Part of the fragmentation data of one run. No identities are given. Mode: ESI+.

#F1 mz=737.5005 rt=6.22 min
{"peaks": [[129.0997, 16], [151.0083, 14], [159.0830, 15], [175.1319, 16], [200.9848, 12], [215.0636, 12], [218.9908, 13], [223.1405, 13], [231.0822, 12], [240.1231, 17], [247.1290, 13], [296.9985, 11], [299.2123, 14], [299.2639, 12], [306.0596, 12], [307.1526, 12], [344.1714, 15], [345.1709, 14], [347.1607, 14], [373.9838, 13], [377.2007, 12], [429.0371, 19], [437.1898, 70], [438.1908, 19], [440.3853, 12], [463.0639, 12], [479.2794, 11], [494.9820, 12], [507.9449, 21], [509.1015, 13], [511.1039, 14], [528.2333, 13], [592.6479, 16], [663.2943, 16], [666.4775, 16], [737.4976, 100]]}

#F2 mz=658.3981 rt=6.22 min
{"peaks": [[83.0896, 11], [85.0270, 13], [95.0876, 16], [97.0281, 15], [97.0986, 15], [111.1104, 12], [119.0856, 13], [123.1218, 14], [124.1252, 18], [129.1065, 13], [133.1057, 15], [137.1359, 14], [145.0691, 16], [175.0306, 12], [207.2121, 24], [223.0544, 16], [225.2211, 21], [226.2216, 13], [244.2654, 12], [245.2326, 12], [295.1207, 14], [299.2577, 100], [300.2578, 39], [301.2584, 12], [302.2599, 12], [305.1283, 15], [317.2633, 12], [326.2004, 12], [339.1750, 29], [340.1589, 16], [340.1827, 12], [413.2537, 14], [425.0523, 12], [428.2428, 18], [505.0279, 12], [563.1597, 15]]}

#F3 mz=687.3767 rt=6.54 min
{"peaks": [[54.0117, 2], [129.0704, 3], [155.0347, 2], [162.1921, 2], [201.0328, 2], [207.1011, 3], [244.1722, 2], [245.9149, 2], [252.3123, 2], [285.2766, 2], [316.2480, 3], [317.1393, 14], [318.1467, 2], [323.1522, 3], [334.9980, 2], [335.1500, 25], [336.1536, 8], [353.1646, 19], [353.2344, 3], [354.1589, 3], [365.2168, 3], [377.2047, 3], [389.1703, 2], [401.2313, 3], [407.2826, 2], [409.1181, 3], [409.1879, 100], [410.1915, 19], [413.2631, 10], [437.1790, 2], [449.1011, 2], [539.2665, 5], [549.4749, 3], [559.1335, 3], [596.3300, 3], [685.4423, 4]]}

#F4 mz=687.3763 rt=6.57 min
{"peaks": [[149.0612, 3], [216.9188, 2], [243.1544, 4], [277.9575, 3], [279.0888, 3], [313.2623, 3], [317.1436, 4], [323.1593, 4], [326.1493, 3], [335.1546, 15], [336.1518, 4], [346.8756, 3], [353.1643, 16], [353.2105, 3], [354.1292, 3], [354.1610, 3], [407.1181, 3], [407.3107, 2], [409.1883, 100], [409.2685, 3], [410.1896, 27], [411.1964, 5], [411.8690, 2], [412.0990, 2], [412.2160, 3], [413.1812, 3], [413.2662, 2], [430.2033, 2], [456.1046, 3], [549.4793, 4], [550.4983, 3], [595.3216, 4], [596.3234, 3], [617.3196, 2], [685.3235, 2], [685.4431, 3]]}

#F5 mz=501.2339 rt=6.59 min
{"peaks": [[120.0550, 10], [123.1152, 13], [150.1066, 11], [195.1016, 17], [211.0591, 12], [221.0800, 11], [228.0790, 13], [235.9821, 11], [254.1057, 11], [258.1301, 14], [260.1302, 12], [301.1748, 25], [302.0143, 10], [308.0345, 10], [317.1416, 35], [318.1444, 13], [319.1371, 11], [320.1500, 12], [322.0629, 14], [323.1519, 10], [335.1561, 100], [336.1561, 24], [337.1844, 10], [338.1488, 13], [343.0908, 13], [353.1625, 19], [354.1588, 13], [355.2072, 14], [362.1306, 14], [381.2148, 13], [389.0876, 12], [394.2217, 11], [408.1855, 13], [409.1884, 58], [410.1871, 19], [444.2397, 12]]}

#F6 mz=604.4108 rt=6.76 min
{"peaks": [[129.0908, 26], [131.0019, 47], [173.1279, 32], [211.0018, 24], [232.1323, 31], [242.1792, 23], [294.2508, 26], [300.3037, 17], [317.2016, 25], [325.1425, 22], [331.2214, 21], [335.8904, 23], [338.0178, 20], [345.2525, 29], [353.1576, 19], [379.9822, 20], [381.1379, 21], [381.9922, 28], [386.9073, 17], [417.0172, 29], [459.2650, 25], [460.6932, 19], [476.0041, 23], [479.1740, 28], [492.0325, 22], [495.1506, 25], [500.6777, 22], [513.2054, 31], [522.3246, 30], [545.6456, 30], [561.3550, 24], [566.0606, 19], [566.5148, 17], [571.3893, 22], [601.3820, 28], [604.4114, 100]]}

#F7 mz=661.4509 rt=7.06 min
{"peaks": [[84.0802, 16], [109.1060, 15], [120.0814, 20], [166.0633, 16], [200.8555, 18], [233.1966, 14], [242.2875, 15], [245.1240, 12], [253.1944, 15], [262.2061, 11], [267.1575, 14], [268.1690, 15], [270.1094, 13], [297.9590, 15], [307.1983, 13], [308.7647, 12], [319.1661, 13], [321.9458, 13], [377.2475, 13], [382.0117, 11], [408.1742, 12], [408.2666, 14], [413.1696, 14], [414.2006, 11], [415.2046, 15], [418.8542, 12], [419.1634, 13], [488.3795, 12], [496.2749, 16], [510.8125, 14], [523.5021, 19], [528.8235, 13], [545.2789, 13], [606.4775, 14], [607.3920, 25], [661.4446, 100]]}

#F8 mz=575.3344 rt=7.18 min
{"peaks": [[86.1009, 11], [109.0643, 9], [130.9995, 15], [135.0046, 13], [143.8482, 14], [163.8343, 11], [199.0562, 9], [202.9672, 12], [204.9612, 13], [220.9781, 11], [229.0350, 11], [237.0524, 10], [238.9692, 15], [242.1821, 10], [283.2188, 11], [285.2095, 11], [285.2901, 10], [293.1774, 9], [299.1611, 100], [300.1666, 21], [300.9343, 9], [302.2202, 11], [317.1624, 27], [318.1683, 12], [322.2631, 12], [339.2211, 10], [343.2164, 9], [346.1542, 10], [365.1385, 29], [384.2721, 9], [392.9207, 11], [394.3327, 12], [397.2237, 9], [427.9880, 10], [441.1952, 10], [507.9854, 10]]}

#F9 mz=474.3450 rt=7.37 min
{"peaks": [[87.0442, 44], [99.0774, 45], [108.0855, 68], [115.0742, 53], [117.0897, 53], [135.0762, 59], [148.0776, 52], [157.1259, 65], [172.0675, 59], [183.1509, 100], [199.1303, 86], [207.1328, 49], [209.1088, 46], [227.2065, 47], [230.1616, 53], [233.1297, 56], [242.1141, 45], [252.0567, 46], [266.8260, 44], [283.1553, 57], [284.1129, 52], [289.1748, 57], [297.0629, 49], [298.0789, 45], [302.1449, 58], [302.1771, 50], [308.1536, 59], [327.2859, 58], [351.0424, 46], [365.1685, 47], [371.1537, 44], [380.2224, 49], [381.1416, 50], [397.8341, 42], [414.2773, 47], [429.2690, 42]]}

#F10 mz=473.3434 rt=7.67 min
{"peaks": [[87.0478, 8], [95.0836, 6], [134.9998, 5], [140.1761, 5], [156.0659, 6], [167.0738, 5], [173.1354, 7], [179.0655, 6], [198.9550, 6], [210.9840, 7], [211.0591, 9], [213.1813, 5], [218.1530, 5], [221.1315, 7], [228.1240, 5], [281.1491, 6], [285.1319, 5], [292.9218, 7], [295.1614, 5], [313.1987, 5], [336.1812, 7], [339.2169, 4], [355.1958, 5], [357.2293, 5], [359.2386, 5], [362.1646, 5], [363.1526, 5], [364.1876, 6], [384.3417, 6], [404.2388, 6], [413.2212, 5], [416.8255, 4], [418.1375, 5], [449.2167, 6], [453.3360, 4], [473.3407, 100]]}

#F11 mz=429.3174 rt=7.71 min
{"peaks": [[105.0127, 2], [111.0915, 2], [121.0984, 2], [135.0853, 2], [154.9826, 2], [157.0833, 2], [162.0527, 2], [163.0767, 2], [174.9161, 2], [180.0938, 2], [225.0449, 2], [243.0116, 2], [253.1432, 2], [257.1378, 2], [258.9484, 2], [261.1154, 2], [263.1495, 2], [272.7979, 2], [281.8818, 2], [293.1805, 2], [294.3185, 3], [301.2616, 2], [303.1831, 2], [311.2952, 3], [321.2108, 2], [324.3264, 2], [339.0303, 2], [371.1515, 2], [373.2304, 2], [376.3052, 2], [391.1490, 2], [395.9801, 2], [426.8778, 3], [427.1489, 2], [427.4242, 3], [429.3174, 100]]}

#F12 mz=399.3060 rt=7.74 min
{"peaks": [[81.0670, 9], [102.0917, 14], [107.0844, 16], [135.1130, 9], [148.0265, 12], [156.1032, 9], [165.0858, 13], [181.1197, 12], [184.9711, 12], [187.0261, 12], [189.9738, 11], [192.9557, 12], [196.0579, 8], [206.9895, 12], [240.0549, 12], [246.1329, 9], [253.0768, 9], [261.9480, 7], [279.8862, 7], [283.2753, 9], [287.9316, 9], [297.2930, 13], [301.1201, 11], [301.1756, 14], [309.2568, 10], [312.9384, 10], [317.1585, 8], [317.2364, 12], [321.9309, 11], [339.2097, 7], [339.2610, 9], [341.2741, 16], [367.3699, 14], [391.1490, 9], [397.2192, 8], [399.3082, 100]]}

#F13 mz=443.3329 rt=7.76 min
{"peaks": [[84.0801, 9], [102.0938, 10], [105.0373, 9], [134.9862, 9], [149.1002, 9], [151.1119, 9], [165.0877, 58], [167.0690, 10], [169.0870, 8], [178.0060, 9], [181.0424, 10], [181.1181, 8], [182.1222, 8], [194.1139, 11], [199.1348, 11], [209.1088, 10], [211.0566, 10], [216.1035, 11], [218.1152, 10], [250.9660, 14], [261.1865, 10], [283.1620, 11], [284.2592, 10], [287.0288, 9], [293.2150, 8], [297.2086, 10], [299.1817, 10], [312.1658, 8], [317.1413, 9], [326.2438, 15], [333.0110, 9], [335.1438, 8], [351.2548, 10], [356.3138, 9], [384.1437, 9], [443.3313, 100]]}

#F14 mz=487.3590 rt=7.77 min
{"peaks": [[127.1086, 14], [135.1202, 13], [152.1499, 11], [175.0847, 12], [177.0868, 14], [181.1120, 9], [193.1202, 8], [195.0241, 12], [207.1758, 14], [216.8721, 12], [223.0427, 12], [230.1224, 11], [237.1382, 8], [239.1722, 11], [240.1693, 11], [247.1073, 13], [258.0954, 15], [273.1202, 12], [281.0952, 14], [281.1718, 13], [291.1303, 12], [297.1461, 8], [303.1871, 8], [311.1515, 22], [319.1008, 16], [336.0688, 12], [340.8488, 11], [345.2377, 10], [351.1580, 8], [371.1638, 10], [375.1802, 11], [376.1803, 8], [397.2317, 10], [419.1754, 8], [420.1814, 8], [487.3618, 100]]}

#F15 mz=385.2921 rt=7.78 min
{"peaks": [[85.1040, 4], [89.0626, 7], [93.0689, 4], [109.1038, 9], [120.0966, 7], [123.1196, 5], [133.1402, 4], [147.9736, 5], [148.0655, 8], [151.8631, 5], [153.1124, 5], [156.9292, 4], [181.0505, 4], [193.0802, 4], [194.1950, 5], [203.1666, 6], [209.1289, 4], [253.0077, 5], [259.1632, 5], [267.0437, 6], [267.2776, 5], [295.2781, 6], [309.2119, 3], [322.0456, 6], [324.1396, 6], [324.3248, 57], [324.3758, 5], [325.3284, 12], [327.2082, 6], [327.3512, 4], [332.2098, 6], [333.2686, 4], [375.2231, 4], [378.7548, 6], [382.4391, 6], [385.2924, 100]]}

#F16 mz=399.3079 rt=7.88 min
{"peaks": [[109.0643, 7], [111.0916, 6], [132.1043, 8], [134.0983, 8], [164.9353, 8], [174.1441, 9], [182.0011, 8], [187.1133, 9], [195.1822, 7], [210.9005, 7], [219.9449, 5], [232.1472, 7], [235.1432, 6], [237.1870, 10], [239.0367, 10], [245.0178, 11], [259.1630, 5], [285.1093, 7], [290.2167, 6], [295.7631, 11], [310.2822, 6], [311.9969, 7], [326.2543, 7], [328.1205, 7], [338.3172, 8], [340.2213, 6], [343.2139, 7], [344.1265, 6], [352.3657, 8], [354.7954, 11], [362.0060, 5], [362.3427, 6], [373.2268, 7], [379.3620, 7], [397.2438, 5], [399.3073, 100]]}

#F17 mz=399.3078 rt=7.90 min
{"peaks": [[57.9905, 6], [84.0837, 9], [135.1131, 7], [136.1573, 4], [145.1074, 11], [154.0536, 4], [167.1460, 4], [192.1392, 9], [200.9313, 4], [202.1052, 7], [202.1448, 6], [226.0213, 6], [226.8050, 7], [233.0142, 6], [241.0943, 5], [246.9884, 4], [254.0425, 8], [283.2287, 5], [285.0986, 6], [301.0790, 6], [309.2781, 11], [312.7699, 8], [315.1581, 4], [331.1414, 4], [356.1935, 6], [380.3035, 5], [383.4112, 8], [385.4146, 5], [394.7748, 4], [397.2235, 13], [397.3899, 5], [399.3082, 100]]}

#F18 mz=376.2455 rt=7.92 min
{"peaks": [[95.0833, 8], [101.8567, 6], [107.0885, 6], [120.0855, 7], [122.1156, 10], [125.0614, 7], [129.0679, 9], [136.1111, 9], [141.0743, 8], [142.0748, 7], [143.0865, 35], [144.0626, 7], [144.0913, 8], [155.0865, 7], [155.1050, 17], [157.0982, 8], [163.1071, 6], [164.1057, 14], [171.1193, 10], [182.1162, 17], [200.1147, 10], [204.1008, 11], [205.1175, 9], [211.0590, 7], [219.2171, 10], [233.0716, 6], [243.2905, 7], [245.1109, 7], [264.1226, 22], [265.1235, 6], [316.2218, 30], [317.2271, 17], [332.7166, 8], [337.1989, 7], [343.2195, 7], [376.2448, 100]]}

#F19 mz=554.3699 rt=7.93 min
{"peaks": [[101.0638, 11], [117.0928, 12], [155.1063, 11], [157.1049, 14], [175.1341, 33], [186.1288, 13], [199.1401, 11], [211.0562, 9], [233.1697, 21], [243.0549, 10], [244.1595, 9], [284.0889, 11], [288.7755, 11], [290.2078, 28], [294.1479, 11], [309.1693, 10], [313.1951, 18], [314.1950, 12], [315.1895, 13], [362.2477, 12], [364.0661, 10], [368.8840, 10], [371.2320, 12], [373.2725, 10], [376.2405, 12], [377.2428, 13], [389.2521, 18], [436.2271, 10], [447.3497, 11], [471.4038, 10], [503.3044, 11], [511.2517, 10], [529.3588, 20], [552.3195, 13], [552.3984, 10], [554.3705, 100]]}

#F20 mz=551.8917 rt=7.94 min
{"peaks": [[72.0993, 44], [99.0851, 33], [108.0885, 34], [115.0761, 33], [116.0806, 32], [117.0922, 44], [117.1088, 39], [137.1075, 35], [157.1038, 59], [175.1309, 55], [175.1606, 36], [177.1262, 36], [186.1216, 34], [186.1517, 34], [197.1617, 35], [204.1506, 33], [226.1287, 36], [233.1779, 34], [234.1776, 33], [264.1641, 31], [298.1779, 31], [306.1776, 30], [327.2061, 30], [349.2748, 32], [362.2384, 56], [371.2424, 45], [376.2458, 100], [377.2442, 37], [389.2440, 84], [433.3463, 32], [445.2793, 54], [447.2924, 67], [448.3024, 30], [487.3306, 32], [491.9212, 32], [549.3260, 84]]}

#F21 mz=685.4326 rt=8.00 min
{"peaks": [[135.9438, 12], [177.1129, 11], [184.0745, 11], [201.1650, 13], [251.0914, 12], [278.7033, 10], [330.2120, 11], [351.7014, 10], [360.3207, 15], [385.1566, 12], [388.7112, 21], [394.1978, 11], [416.4927, 19], [417.2233, 16], [422.2205, 11], [425.1625, 13], [438.4221, 10], [441.2112, 13], [444.2814, 12], [466.4189, 16], [467.2092, 11], [475.0580, 11], [496.2632, 12], [525.2306, 14], [528.9960, 12], [537.0875, 12], [547.4801, 10], [552.3189, 12], [556.2831, 10], [569.3086, 11], [598.3425, 12], [602.3853, 10], [605.3358, 14], [657.1895, 10], [683.4126, 11], [685.4300, 100]]}

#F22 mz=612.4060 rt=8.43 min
{"peaks": [[117.0928, 10], [133.0874, 7], [157.1036, 5], [186.1242, 19], [187.1215, 7], [210.1073, 6], [215.1440, 13], [225.1614, 5], [233.1691, 5], [234.2144, 5], [278.8564, 6], [281.1617, 6], [282.9910, 5], [285.8107, 6], [311.2495, 6], [311.2916, 6], [314.1989, 5], [331.2717, 8], [333.1540, 5], [338.9757, 6], [358.8736, 5], [431.2843, 6], [447.2948, 10], [448.3000, 11], [449.2927, 6], [481.2879, 5], [485.1246, 5], [500.1480, 5], [503.3184, 8], [505.3271, 12], [552.4037, 7], [556.3073, 6], [565.3698, 5], [597.6918, 5], [608.3679, 6], [612.4008, 100]]}

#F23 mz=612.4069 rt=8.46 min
{"peaks": [[87.0422, 7], [117.0916, 13], [128.9324, 7], [139.0697, 7], [175.1374, 8], [178.1568, 8], [181.9982, 8], [185.1521, 9], [186.1219, 13], [215.1361, 8], [233.1776, 26], [234.1776, 7], [242.2848, 7], [244.1667, 14], [245.1420, 8], [255.1841, 8], [273.1797, 11], [282.2778, 7], [294.9526, 6], [302.7020, 9], [329.1976, 8], [335.2086, 8], [353.2742, 7], [354.2769, 10], [389.2495, 10], [389.2952, 7], [420.2803, 13], [445.2791, 11], [447.3135, 15], [503.3111, 9], [505.3284, 10], [549.3607, 7], [552.3655, 11], [610.3298, 9], [610.3740, 8], [612.4028, 100]]}

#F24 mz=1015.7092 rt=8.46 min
{"peaks": [[178.1194, 4], [197.0779, 6], [205.0633, 4], [233.9130, 5], [279.1780, 5], [283.2751, 4], [312.9277, 4], [348.9813, 5], [351.2614, 4], [351.8429, 4], [352.3203, 4], [353.2578, 9], [355.2219, 5], [356.3730, 5], [366.2274, 6], [439.5215, 4], [503.1883, 4], [519.2625, 5], [519.3018, 4], [539.3656, 4], [583.3533, 5], [587.3886, 5], [620.0728, 5], [664.4662, 4], [674.2897, 4], [675.6739, 5], [676.0873, 5], [683.0159, 5], [683.4212, 4], [683.8734, 5], [685.4349, 100], [685.5514, 8], [686.4369, 53], [686.5388, 5], [687.4409, 11], [703.4445, 4]]}

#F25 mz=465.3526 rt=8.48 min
{"peaks": [[95.0796, 9], [131.0811, 9], [132.1004, 7], [135.1221, 10], [138.1288, 7], [144.9347, 6], [153.0654, 5], [155.9465, 5], [171.1321, 5], [177.1657, 6], [184.9489, 8], [188.8381, 6], [190.1230, 5], [193.0906, 7], [225.1042, 7], [230.1519, 9], [243.0051, 5], [251.1573, 6], [254.1306, 5], [307.1310, 9], [311.0840, 6], [317.0023, 6], [353.2185, 6], [355.0755, 6], [359.2042, 5], [368.3533, 13], [369.3605, 5], [378.3126, 6], [399.2935, 6], [403.2797, 7], [411.2429, 6], [447.3198, 6], [456.5240, 6], [463.3153, 6], [463.3452, 7], [465.3533, 100]]}

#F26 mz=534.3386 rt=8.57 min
{"peaks": [[96.1118, 4], [118.0875, 5], [122.1046, 4], [154.0855, 3], [201.1256, 3], [212.1290, 4], [214.1111, 3], [218.8641, 3], [222.1100, 8], [256.2555, 3], [257.0708, 4], [257.2174, 3], [267.1212, 4], [274.2543, 3], [277.7319, 5], [278.1660, 4], [282.2658, 3], [284.2196, 4], [307.1123, 5], [311.0844, 4], [335.2241, 3], [347.9758, 5], [362.1684, 4], [363.1631, 10], [366.1459, 9], [392.8335, 3], [400.6617, 3], [422.2131, 51], [423.2242, 6], [424.2138, 3], [471.3607, 4], [476.3285, 5], [478.2808, 6], [497.2484, 4], [497.2762, 5], [534.3392, 100]]}

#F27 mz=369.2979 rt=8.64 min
{"peaks": [[96.0868, 11], [135.0025, 9], [139.9883, 11], [144.9784, 11], [155.0696, 6], [155.9844, 10], [165.8074, 13], [172.0834, 12], [178.9836, 10], [184.1695, 9], [184.8905, 7], [187.1000, 9], [188.7706, 13], [207.9521, 9], [215.1281, 12], [232.0931, 10], [243.1207, 7], [244.2503, 6], [267.1609, 9], [268.2603, 9], [276.9315, 8], [317.2054, 11], [324.3228, 65], [325.1571, 12], [325.3286, 11], [325.8708, 5], [338.0656, 12], [367.3290, 7], [369.2971, 100]]}

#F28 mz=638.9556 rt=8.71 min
{"peaks": [[100.0850, 14], [101.0938, 14], [108.0824, 15], [117.0991, 23], [157.1025, 30], [157.1229, 63], [159.1331, 14], [166.1322, 16], [175.1348, 69], [179.1268, 13], [186.1224, 100], [211.1227, 17], [215.1510, 31], [233.1770, 16], [238.1362, 13], [255.1557, 20], [273.1818, 16], [274.1820, 15], [282.1957, 18], [291.2143, 14], [302.2014, 16], [337.9551, 14], [378.2940, 13], [389.2509, 23], [433.0528, 14], [448.3004, 18], [505.3226, 19], [524.3930, 13], [527.1644, 16], [537.4933, 17], [555.0932, 15], [561.4577, 13], [564.3867, 17], [636.3403, 20], [636.4043, 18], [637.3646, 16]]}

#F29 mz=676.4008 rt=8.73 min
{"peaks": [[93.0668, 15], [111.0433, 14], [121.1050, 17], [140.9587, 15], [169.1332, 14], [183.1372, 16], [212.2130, 19], [232.1682, 16], [249.1070, 16], [260.1622, 14], [289.1946, 17], [306.1752, 31], [307.1723, 28], [325.1778, 14], [330.2447, 16], [337.1151, 16], [346.1575, 15], [366.1924, 18], [369.3425, 14], [381.2459, 21], [387.2234, 19], [426.3007, 14], [440.2140, 14], [495.2700, 34], [522.1737, 15], [551.3256, 14], [565.2795, 25], [566.2819, 15], [592.3669, 14], [607.3879, 50], [616.3714, 29], [617.3798, 32], [618.3846, 15], [663.5140, 16], [664.4565, 17], [676.4046, 100]]}

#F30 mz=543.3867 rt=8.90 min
{"peaks": [[118.0897, 9], [137.0936, 8], [162.0578, 5], [193.0975, 10], [206.9037, 5], [225.0837, 4], [225.1254, 6], [225.1851, 5], [225.2179, 5], [239.0396, 5], [246.9757, 8], [254.2356, 7], [256.2523, 8], [256.3033, 5], [274.2675, 17], [284.3068, 6], [285.2998, 6], [287.1506, 6], [288.0126, 7], [302.8059, 4], [303.1173, 4], [331.2027, 6], [339.3049, 5], [354.2262, 7], [357.0791, 5], [357.2294, 6], [432.2174, 5], [433.1891, 6], [461.3454, 5], [483.3350, 6], [505.3269, 5], [540.3544, 6], [540.4422, 5], [540.8675, 7], [541.5295, 5], [543.3846, 100]]}

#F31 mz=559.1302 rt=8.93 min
{"peaks": [[162.9017, 12], [177.1025, 16], [223.1345, 12], [224.0993, 12], [225.0569, 13], [235.1218, 12], [246.1704, 13], [250.1695, 13], [252.2080, 12], [265.1496, 15], [275.9558, 18], [281.1864, 16], [282.1858, 16], [286.0156, 11], [287.1228, 14], [299.0868, 12], [302.0559, 11], [309.2032, 15], [311.2809, 15], [350.1041, 15], [356.0733, 14], [358.0566, 16], [364.3130, 13], [382.9558, 13], [390.9565, 12], [404.1951, 11], [419.2749, 23], [423.8604, 14], [429.8651, 12], [445.2650, 12], [449.1177, 12], [451.0451, 13], [497.5149, 13], [539.3339, 13], [556.4336, 13], [559.1273, 100]]}

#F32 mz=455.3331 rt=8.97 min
{"peaks": [[104.0553, 9], [109.0656, 18], [153.0508, 6], [180.9751, 9], [181.0420, 11], [185.0926, 7], [185.8805, 7], [193.0438, 7], [203.1055, 8], [215.1391, 8], [216.1345, 9], [218.8199, 6], [237.1805, 9], [241.1834, 7], [245.1171, 8], [247.1661, 5], [255.2271, 9], [257.2683, 5], [261.1795, 7], [285.2828, 10], [301.1358, 9], [341.0022, 10], [353.1941, 6], [372.2361, 6], [376.3705, 7], [395.2365, 5], [407.3863, 7], [409.4271, 6], [413.2695, 7], [413.4069, 7], [415.2642, 6], [440.2845, 6], [443.3307, 9], [449.1889, 5], [451.9105, 6], [455.3311, 100]]}

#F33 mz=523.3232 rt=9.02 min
{"peaks": [[118.0876, 12], [123.0908, 8], [125.0282, 10], [132.1212, 9], [140.0727, 9], [144.0341, 10], [183.0323, 10], [190.1164, 9], [192.1354, 12], [201.0918, 9], [205.1574, 8], [209.0769, 12], [209.1192, 10], [213.0774, 9], [218.1170, 20], [218.9671, 9], [222.1052, 9], [223.0899, 9], [234.1291, 8], [236.1286, 8], [262.1080, 17], [264.1210, 20], [265.1171, 8], [309.1346, 13], [313.2938, 8], [315.0379, 9], [323.2020, 8], [379.1915, 9], [392.2546, 8], [403.3123, 10], [465.2391, 12], [467.2552, 9], [475.3399, 11], [520.2540, 12], [521.3085, 23], [523.3220, 100]]}

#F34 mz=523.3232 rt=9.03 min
{"peaks": [[107.0453, 11], [118.0919, 12], [121.0634, 19], [150.0944, 9], [157.1008, 10], [168.1032, 9], [178.0959, 9], [181.1197, 10], [184.8927, 10], [206.0524, 10], [211.1631, 9], [216.1033, 10], [224.0975, 10], [236.1333, 12], [237.1274, 12], [239.0703, 10], [243.1015, 9], [264.1237, 28], [265.1300, 10], [279.1293, 24], [280.1273, 9], [287.7731, 9], [322.2091, 10], [352.0781, 10], [381.3273, 11], [391.2769, 11], [408.9529, 10], [409.1901, 12], [411.1945, 12], [463.1918, 15], [467.2618, 15], [507.2413, 10], [520.2603, 13], [521.3039, 28], [521.5605, 9], [523.3234, 100]]}

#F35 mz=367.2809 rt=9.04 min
{"peaks": [[129.0838, 41], [155.1558, 39], [165.1701, 70], [166.0860, 45], [184.1689, 39], [184.8835, 46], [209.1205, 38], [225.7672, 52], [241.1187, 18], [251.1703, 23], [253.8997, 24], [273.0803, 52], [279.1217, 37], [309.0890, 32], [322.3019, 37], [324.3245, 100], [324.9160, 26], [325.3254, 42], [365.2848, 36]]}

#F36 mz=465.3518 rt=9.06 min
{"peaks": [[95.0914, 12], [96.0476, 19], [121.1029, 12], [131.0904, 11], [143.0935, 12], [145.1097, 12], [149.0969, 32], [162.1212, 11], [162.9042, 13], [165.0578, 12], [173.0989, 13], [180.0699, 12], [190.1219, 33], [191.1041, 58], [192.1132, 11], [194.1254, 14], [204.1422, 12], [206.1610, 13], [211.1863, 11], [215.1306, 12], [233.1372, 13], [236.1257, 13], [242.9621, 13], [250.1495, 40], [251.1443, 21], [255.1589, 12], [265.2014, 11], [289.1541, 12], [289.1913, 12], [306.2334, 20], [351.4258, 12], [352.1006, 12], [352.2154, 13], [353.2281, 12], [462.4009, 11], [465.3559, 100]]}

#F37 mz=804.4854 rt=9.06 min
{"peaks": [[68.9988, 12], [120.0827, 27], [141.0862, 14], [141.1051, 13], [154.0880, 25], [157.1008, 13], [184.0719, 13], [223.0988, 12], [235.1188, 15], [247.0695, 15], [258.1382, 15], [283.2018, 15], [294.1412, 14], [298.1232, 15], [301.1410, 13], [313.1742, 14], [315.1640, 14], [379.1984, 14], [394.1429, 13], [409.3833, 13], [457.1919, 12], [465.3423, 17], [477.3185, 14], [499.8055, 13], [513.3038, 13], [537.8437, 15], [549.3054, 14], [642.3580, 22], [685.4466, 18], [692.3480, 16], [745.4550, 13], [748.4307, 19], [801.4869, 31], [802.4484, 17], [802.4888, 30], [804.4843, 100]]}

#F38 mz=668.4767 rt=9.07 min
{"peaks": [[87.0478, 31], [117.0912, 49], [157.1054, 49], [176.1356, 69], [186.1248, 100], [211.0939, 28], [235.1523, 37], [244.1659, 56], [269.8803, 28], [273.1855, 29], [302.1975, 32], [308.1393, 30], [311.2423, 29], [317.1409, 30], [325.1313, 29], [330.2231, 29], [331.2281, 28], [361.2123, 70], [368.7239, 34], [389.2533, 31], [429.2800, 29], [438.7888, 28], [447.2845, 40], [491.3511, 32], [509.3211, 31], [515.2829, 34], [524.4729, 44], [535.0121, 29], [566.4051, 29], [607.4395, 33], [608.4323, 37], [609.3932, 36], [664.4926, 32], [665.4528, 34], [665.4974, 46], [666.4546, 63]]}

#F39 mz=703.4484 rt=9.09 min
{"peaks": [[102.1238, 28], [121.0985, 20], [125.1015, 20], [163.1479, 18], [171.1038, 22], [179.1108, 17], [206.1326, 19], [225.0718, 17], [233.0778, 17], [233.1183, 18], [275.1850, 19], [299.2603, 19], [316.1645, 22], [321.2394, 18], [343.1239, 18], [346.1723, 21], [349.1078, 17], [399.2028, 19], [399.2584, 17], [409.2586, 23], [443.3520, 20], [449.3020, 27], [475.2966, 30], [487.3429, 17], [491.2295, 21], [561.3257, 18], [563.5191, 25], [563.5746, 18], [565.5156, 18], [590.2883, 19], [621.4539, 34], [643.4203, 84], [644.4387, 44], [645.4338, 30], [701.4911, 43], [703.4493, 100]]}

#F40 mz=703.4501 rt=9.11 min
{"peaks": [[95.0372, 12], [111.1189, 18], [123.1174, 14], [157.1035, 13], [184.8875, 14], [193.1602, 14], [203.8840, 13], [222.1349, 14], [252.2114, 14], [262.1028, 18], [277.1575, 13], [283.1218, 13], [296.1531, 12], [309.1260, 15], [318.1616, 14], [349.2419, 12], [349.3200, 13], [432.2882, 13], [449.3161, 13], [502.2844, 12], [507.3002, 13], [585.0505, 13], [621.4609, 18], [621.5457, 13], [622.4556, 16], [643.4218, 30], [644.0173, 12], [647.3866, 13], [649.3303, 13], [666.4059, 12], [685.4217, 19], [699.9605, 13], [700.4800, 14], [701.4197, 24], [701.4754, 13], [703.4502, 100]]}

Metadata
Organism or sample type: Staphylococcus aureus
MS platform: maXis
Preparation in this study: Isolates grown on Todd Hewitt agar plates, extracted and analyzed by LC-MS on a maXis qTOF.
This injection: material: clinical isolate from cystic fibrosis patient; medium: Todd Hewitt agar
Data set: CF Strains Todd Hewitt Agar
Keywords: Cystic fibrosis, bacterial isolates
Repository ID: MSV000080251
